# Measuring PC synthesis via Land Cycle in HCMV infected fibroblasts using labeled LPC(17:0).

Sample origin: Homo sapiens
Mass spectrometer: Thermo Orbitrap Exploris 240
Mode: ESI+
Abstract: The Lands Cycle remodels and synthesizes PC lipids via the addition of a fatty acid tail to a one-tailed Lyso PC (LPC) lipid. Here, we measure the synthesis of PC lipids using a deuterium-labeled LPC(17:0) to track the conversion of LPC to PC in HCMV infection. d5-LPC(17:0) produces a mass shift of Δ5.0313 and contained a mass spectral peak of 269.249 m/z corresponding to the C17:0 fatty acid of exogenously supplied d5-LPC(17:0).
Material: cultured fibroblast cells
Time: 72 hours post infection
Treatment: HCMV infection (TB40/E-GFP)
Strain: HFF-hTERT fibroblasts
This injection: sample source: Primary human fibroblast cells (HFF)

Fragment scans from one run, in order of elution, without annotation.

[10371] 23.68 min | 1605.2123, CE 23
mz,intensity
176.093,30
228.963,100
250.941,35
257.536,30
330.773,30
581.715,31
1094.509,33

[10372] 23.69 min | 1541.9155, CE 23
mz,intensity
190.720,86
228.964,84
624.258,85
659.053,92
1255.146,100

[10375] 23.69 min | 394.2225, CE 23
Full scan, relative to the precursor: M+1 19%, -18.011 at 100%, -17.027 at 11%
mz,intensity
120.160,59
139.918,59
173.099,61
173.978,56
189.089,68
228.968,100

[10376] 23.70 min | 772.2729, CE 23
mz,intensity
88.291,63
91.840,60
97.568,52
123.823,57
151.607,59
201.613,53
202.089,89
228.965,100
363.294,56

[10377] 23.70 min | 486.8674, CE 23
mz,intensity
80.929,78
89.011,82
112.993,74
143.992,72
228.965,100
254.904,79
299.933,82
311.795,77
323.702,89
364.751,84
373.013,75
440.494,97

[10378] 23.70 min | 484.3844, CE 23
mz,intensity
52.932,48
202.089,100
431.780,73

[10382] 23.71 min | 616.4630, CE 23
mz,intensity
188.957,85
222.878,100
234.825,97
396.474,95
404.943,85

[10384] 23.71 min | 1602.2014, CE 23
mz,intensity
155.969,53
202.089,100
249.042,53
309.110,46
376.761,46
626.816,52
1173.910,56

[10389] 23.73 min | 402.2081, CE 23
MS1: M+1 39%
mz,intensity
145.839,90
156.989,96
191.811,94
300.688,100

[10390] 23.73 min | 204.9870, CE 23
mz,intensity
88.978,12
179.131,12
204.987,100

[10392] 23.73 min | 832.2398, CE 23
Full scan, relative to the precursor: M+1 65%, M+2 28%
mz,intensity
130.861,8
146.939,8
158.157,10
202.089,15
221.085,13
228.964,9
239.095,12
281.051,15
299.062,35
355.070,100
415.037,15
429.089,14
444.726,9
680.758,9

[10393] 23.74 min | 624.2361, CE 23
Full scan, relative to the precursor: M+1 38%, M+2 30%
mz,intensity
180.903,78
232.869,88
313.979,100
357.264,88
365.092,88
417.319,83
463.476,85

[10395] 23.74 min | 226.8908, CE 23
mz,intensity
70.993,55
85.971,65
115.142,53
155.121,61
202.089,100
226.892,76

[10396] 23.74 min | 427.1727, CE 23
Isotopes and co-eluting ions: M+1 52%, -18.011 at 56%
mz,intensity
59.024,20
257.902,18
295.115,20
427.172,100

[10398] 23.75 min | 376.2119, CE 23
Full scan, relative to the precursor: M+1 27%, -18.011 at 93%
mz,intensity
51.033,89
88.978,95
204.041,81
228.966,87
376.211,100

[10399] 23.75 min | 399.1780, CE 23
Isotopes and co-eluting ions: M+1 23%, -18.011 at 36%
mz,intensity
88.978,3
120.879,2
169.979,2
289.290,2
356.131,2
399.177,100

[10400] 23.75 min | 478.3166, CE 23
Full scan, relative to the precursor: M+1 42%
mz,intensity
109.035,82
118.833,100
246.745,88
247.195,92
306.277,96
376.952,85
389.449,88
432.334,89

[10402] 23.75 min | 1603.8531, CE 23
mz,intensity
156.806,22
200.370,18
202.078,100
203.081,20
218.190,17
368.271,21
514.413,19
564.857,21
621.787,20
833.709,21
1032.539,22

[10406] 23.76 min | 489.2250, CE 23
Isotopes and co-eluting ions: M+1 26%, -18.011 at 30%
mz,intensity
111.858,6
130.955,5
168.941,5
202.078,40
228.963,6
358.309,5
489.225,100

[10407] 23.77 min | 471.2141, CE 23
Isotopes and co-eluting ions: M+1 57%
mz,intensity
60.915,16
111.844,15
194.065,17
202.078,100
336.032,15
402.925,16
471.214,84

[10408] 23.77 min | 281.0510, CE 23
mz,intensity
60.025,22
93.072,22
113.102,20
113.154,21
125.891,21
202.077,100
203.081,25
262.286,22
277.296,27
281.051,67

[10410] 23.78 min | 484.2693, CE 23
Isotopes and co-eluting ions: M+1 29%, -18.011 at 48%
mz,intensity
51.941,17
83.958,15
202.078,100
295.716,18
340.952,16
377.380,17
484.276,37

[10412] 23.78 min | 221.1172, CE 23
mz,intensity
60.993,6
90.977,30
127.849,6
200.982,5
202.078,39
203.082,6
211.231,6
221.117,100

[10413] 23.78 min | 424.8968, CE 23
mz,intensity
52.963,14
79.951,14
202.078,100
228.962,49
234.181,15

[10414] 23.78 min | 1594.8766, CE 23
mz,intensity
193.871,17
202.078,100
203.431,17
205.731,16
259.938,17
304.924,24
326.779,18
501.745,22
585.881,18
814.686,21
817.901,22
939.206,20
1183.732,22
1411.649,23

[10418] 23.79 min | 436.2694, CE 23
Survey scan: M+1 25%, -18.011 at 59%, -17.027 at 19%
mz,intensity
144.831,18
202.078,100
203.082,17
279.253,15
287.717,16
345.919,16

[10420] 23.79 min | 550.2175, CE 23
mz,intensity
69.882,32
103.972,25
111.054,29
190.910,25
202.078,100
256.764,27
322.251,28

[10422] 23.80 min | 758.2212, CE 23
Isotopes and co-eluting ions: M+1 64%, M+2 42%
mz,intensity
149.045,10
167.056,8
221.085,18
225.043,6
239.095,21
249.929,5
281.051,37
295.104,12
299.062,100
316.694,7
341.018,7
355.069,44
359.028,45
415.037,43
429.089,76
503.108,56
631.846,6
758.216,6

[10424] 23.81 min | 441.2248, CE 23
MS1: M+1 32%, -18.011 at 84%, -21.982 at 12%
mz,intensity
66.926,3
74.875,3
75.934,3
152.904,4
168.014,3
170.072,3
245.067,3
441.224,100

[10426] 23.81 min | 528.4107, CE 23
mz,intensity
75.019,70
140.831,73
221.885,87
231.920,88
263.863,83
291.777,100
373.941,82

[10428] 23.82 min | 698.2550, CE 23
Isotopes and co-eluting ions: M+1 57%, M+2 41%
mz,intensity
168.913,85
183.190,78
189.875,73
268.263,100
369.122,84
517.432,93
535.505,92
667.437,86

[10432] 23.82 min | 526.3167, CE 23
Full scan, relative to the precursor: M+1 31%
mz,intensity
78.010,91
100.082,82
228.961,100
355.266,90
378.082,80
386.077,93
409.948,87
459.269,93

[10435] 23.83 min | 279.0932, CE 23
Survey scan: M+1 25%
mz,intensity
68.433,6
117.537,6
197.919,6
206.794,5
237.602,5
279.093,100

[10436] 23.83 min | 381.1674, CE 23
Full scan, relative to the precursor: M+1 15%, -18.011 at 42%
mz,intensity
151.813,4
202.090,10
296.255,5
356.658,5
381.167,100

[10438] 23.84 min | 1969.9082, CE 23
mz,intensity
158.566,50
202.089,100
231.657,54
245.186,46
263.112,55
298.980,49
342.380,54
365.562,52
369.487,60
390.569,48
454.238,53
557.267,53
645.649,55
655.199,56
757.850,54
1532.412,60
1754.666,59
1833.811,54

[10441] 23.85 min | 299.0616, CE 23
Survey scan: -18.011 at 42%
mz,intensity
66.931,69
94.037,73
107.933,90
116.953,68
116.985,84
190.240,100
225.127,91

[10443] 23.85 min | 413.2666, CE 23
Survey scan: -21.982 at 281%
mz,intensity
70.053,23
256.284,23
276.290,23
413.266,100

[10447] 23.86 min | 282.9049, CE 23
mz,intensity
79.567,76
83.785,80
99.314,83
107.565,63
108.620,67
212.545,77
228.966,100

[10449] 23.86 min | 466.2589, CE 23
mz,intensity
50.667,81
69.354,97
69.407,94
79.342,90
90.496,78
92.095,89
100.325,100
186.901,94
406.159,93

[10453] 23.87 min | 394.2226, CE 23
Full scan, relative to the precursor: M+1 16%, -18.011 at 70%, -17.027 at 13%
mz,intensity
59.018,89
64.927,96
68.044,97
88.957,73
228.964,100
274.056,95
304.764,87

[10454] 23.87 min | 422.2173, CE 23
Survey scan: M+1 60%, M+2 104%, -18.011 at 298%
mz,intensity
53.970,86
58.183,89
59.732,83
112.320,88
114.874,89
207.661,72
225.616,83
261.416,100
266.200,79

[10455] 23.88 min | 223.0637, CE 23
mz,intensity
54.954,20
73.020,17
135.011,21
135.914,16
219.251,15
223.063,100

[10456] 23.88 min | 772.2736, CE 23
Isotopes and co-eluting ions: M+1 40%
mz,intensity
93.871,72
155.869,66
159.800,74
174.861,67
202.089,100
208.224,75
294.867,82
414.702,77
546.496,67
645.186,84

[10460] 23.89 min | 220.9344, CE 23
mz,intensity
90.977,100
101.042,17
154.902,19

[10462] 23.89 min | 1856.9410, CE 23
mz,intensity
150.991,46
161.458,54
162.168,54
184.408,49
202.089,100
207.744,57
219.428,52
323.169,50
355.163,61
359.239,56
391.091,58
652.368,61
1185.676,67
1305.917,62
1660.250,57

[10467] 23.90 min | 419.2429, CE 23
mz,intensity
124.131,20
173.027,18
191.998,17
228.966,100
262.756,17
278.273,18

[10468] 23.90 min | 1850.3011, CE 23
mz,intensity
168.303,74
174.762,74
183.971,79
211.801,85
226.132,88
286.915,83
465.536,86
506.539,79
736.591,86
1230.566,99
1562.759,100

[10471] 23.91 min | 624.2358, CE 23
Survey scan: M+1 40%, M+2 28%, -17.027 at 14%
mz,intensity
94.130,49
109.850,64
111.109,55
125.993,53
141.910,57
192.979,63
202.089,100
228.970,69
444.789,65

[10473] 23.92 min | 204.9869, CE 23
mz,intensity
66.059,15
85.020,13
88.978,23
98.869,12
204.987,100

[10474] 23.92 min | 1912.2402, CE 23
mz,intensity
190.980,55
202.089,100
258.840,56
282.996,69
375.513,60
385.917,58
1204.817,59
1757.067,83

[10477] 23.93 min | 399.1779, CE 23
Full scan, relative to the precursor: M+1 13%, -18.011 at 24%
mz,intensity
64.976,3
97.990,2
100.886,2
128.858,2
202.066,5
228.963,2
256.747,2
266.964,2
284.936,2
293.952,2
399.178,100

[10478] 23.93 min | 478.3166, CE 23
mz,intensity
85.068,87
99.054,79
280.877,81
315.011,100
460.904,86

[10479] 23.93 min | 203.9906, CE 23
mz,intensity
54.998,16
56.936,17
99.121,17
140.055,16
203.991,100

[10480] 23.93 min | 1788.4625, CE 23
mz,intensity
217.176,79
258.770,73
284.360,86
363.336,76
369.903,85
373.062,84
441.444,83
457.866,75
538.771,76
852.032,84
1301.944,100
1302.161,90

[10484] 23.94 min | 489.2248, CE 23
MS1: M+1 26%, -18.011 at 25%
mz,intensity
108.920,5
162.203,5
268.877,4
489.225,100

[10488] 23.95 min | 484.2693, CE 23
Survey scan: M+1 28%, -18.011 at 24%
mz,intensity
56.929,41
57.929,42
59.890,43
59.974,49
106.009,42
139.017,43
324.103,53
484.276,100

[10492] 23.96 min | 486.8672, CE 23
mz,intensity
63.799,84
88.430,97
132.447,100
372.643,94
382.315,90
436.148,94

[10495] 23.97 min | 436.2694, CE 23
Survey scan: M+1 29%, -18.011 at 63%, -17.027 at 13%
mz,intensity
64.974,43
115.963,44
202.089,100
377.755,43

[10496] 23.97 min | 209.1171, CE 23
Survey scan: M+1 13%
mz,intensity
135.080,68
209.117,100

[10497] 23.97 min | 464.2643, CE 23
mz,intensity
108.890,100
177.992,81
198.935,86
265.063,87
431.181,89
445.224,90
457.153,81
